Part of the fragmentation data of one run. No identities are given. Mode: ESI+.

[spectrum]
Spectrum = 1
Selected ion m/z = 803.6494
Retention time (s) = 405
787.1394 : 105
746.4966 : 113
660.5853 : 92
605.5480 : 101
596.9693 : 103
589.5082 : 120
559.9969 : 124
463.3784 : 132
449.3144 : 90
445.0771 : 118
344.8854 : 103
222.9330 : 139
185.0674 : 132
184.0720 : 999
178.9769 : 97
163.0409 : 92
155.9591 : 94
125.0001 : 118

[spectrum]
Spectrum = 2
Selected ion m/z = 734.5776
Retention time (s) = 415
635.5865 : 133
589.3123 : 147
477.0179 : 110
454.0264 : 119
401.8783 : 126
391.2262 : 126
331.9600 : 113
271.2269 : 147
210.0453 : 117
186.0753 : 175
185.0773 : 266
184.1011 : 142
184.0727 : 999
183.9852 : 117
156.9642 : 124
155.8182 : 122
136.0075 : 115
128.1112 : 113

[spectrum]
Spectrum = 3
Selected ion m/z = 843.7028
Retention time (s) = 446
841.4873 : 94
794.6875 : 92
782.5968 : 113
781.5860 : 92
736.5646 : 92
723.5185 : 90
662.6285 : 108
661.6108 : 283
492.3820 : 103
339.0082 : 105
233.0144 : 87
228.2717 : 117
201.1637 : 110
197.0460 : 112
185.0744 : 103
184.0721 : 999
155.0298 : 92
135.1623 : 120

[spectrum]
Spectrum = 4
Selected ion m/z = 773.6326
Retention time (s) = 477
634.5972 : 90
633.5792 : 98
609.0513 : 81
592.5701 : 81
574.5333 : 144
504.3101 : 79
497.3524 : 89
451.2426 : 77
264.2660 : 106
203.1817 : 83
190.0961 : 98
185.0792 : 139
184.0743 : 999
183.9362 : 75
155.0149 : 87
146.9816 : 85
64.0531 : 87
53.0030 : 79

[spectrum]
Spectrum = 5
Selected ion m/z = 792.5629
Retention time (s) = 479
789.6517 : 61
747.5008 : 51
655.5614 : 53
627.5253 : 53
606.5548 : 118
605.6476 : 47
605.5488 : 166
339.3199 : 46
268.2786 : 55
248.1614 : 47
234.8024 : 54
186.0741 : 83
185.1139 : 50
185.0763 : 159
184.0728 : 999
135.0147 : 53
117.0931 : 47
86.0935 : 59

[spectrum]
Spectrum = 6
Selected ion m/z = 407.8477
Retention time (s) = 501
405.2110 : 115
331.2140 : 151
313.2055 : 81
294.1760 : 87
290.0583 : 87
265.2619 : 221
264.3104 : 83
264.2678 : 506
256.0095 : 101
236.2323 : 81
185.0729 : 108
184.0724 : 999
135.1135 : 101
133.0855 : 112
124.9967 : 97
123.1127 : 106
96.0860 : 100
86.1024 : 95

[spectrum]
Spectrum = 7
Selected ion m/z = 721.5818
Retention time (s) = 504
666.4802 : 56
579.5240 : 130
578.5171 : 247
577.5184 : 452
576.4948 : 61
459.0967 : 45
339.2825 : 47
283.2770 : 44
263.2357 : 74
239.2435 : 45
237.2175 : 51
185.0756 : 57
184.0726 : 999
176.0610 : 48
127.1138 : 46
111.0174 : 53
109.0988 : 50
83.0859 : 47

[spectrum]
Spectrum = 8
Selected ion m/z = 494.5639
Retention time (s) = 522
494.5637 : 999
492.5505 : 113
450.1294 : 106
440.8278 : 95
392.4143 : 100
384.1846 : 90
330.7477 : 84
312.3176 : 93
256.2618 : 128
256.1759 : 132
242.2828 : 98
242.2459 : 93
184.0763 : 104
172.1715 : 104
162.0727 : 86
125.0627 : 93
124.8405 : 91
105.0653 : 84

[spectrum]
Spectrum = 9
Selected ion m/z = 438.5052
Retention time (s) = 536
438.5005 : 999
435.3685 : 69
396.2113 : 74
395.1278 : 85
370.3658 : 62
328.2108 : 85
311.0539 : 157
300.9698 : 90
274.1777 : 134
273.9999 : 74
234.1204 : 115
234.0322 : 94
233.0388 : 97
198.1527 : 115
194.0108 : 127
186.2240 : 161
184.0746 : 246
124.0842 : 127

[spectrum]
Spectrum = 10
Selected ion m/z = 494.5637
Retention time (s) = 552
494.5638 : 999
492.5510 : 48
479.2593 : 42
452.3704 : 55
451.8252 : 49
310.7554 : 41
309.6666 : 48
309.0338 : 46
307.2054 : 57
257.2613 : 54
256.2627 : 44
243.2841 : 47
242.2868 : 84
242.2563 : 62
179.1605 : 56
175.1521 : 51
158.1539 : 54
100.0705 : 48

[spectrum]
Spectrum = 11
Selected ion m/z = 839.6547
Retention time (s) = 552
839.6587 : 262
783.5565 : 102
782.5643 : 194
781.5334 : 160
780.5795 : 263
779.6114 : 126
778.5985 : 151
655.5712 : 134
599.5074 : 121
577.5196 : 187
558.4787 : 99
305.9781 : 154
215.1487 : 124
185.0781 : 122
184.0724 : 999
179.1020 : 102
126.8584 : 103
46.9051 : 103

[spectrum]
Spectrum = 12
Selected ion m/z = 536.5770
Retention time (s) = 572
536.5776 : 999
534.5637 : 32
522.5933 : 34
522.5277 : 49
521.0754 : 52
479.1647 : 38
459.8390 : 34
458.0121 : 34
432.8465 : 40
367.3767 : 40
285.3001 : 39
284.2968 : 68
282.2839 : 111
270.3192 : 35
267.0849 : 30
266.2961 : 35
265.2655 : 40
256.2689 : 54

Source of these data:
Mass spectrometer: maXis
Sample: run type: blank
Dataset: 3D WinCF Tubes
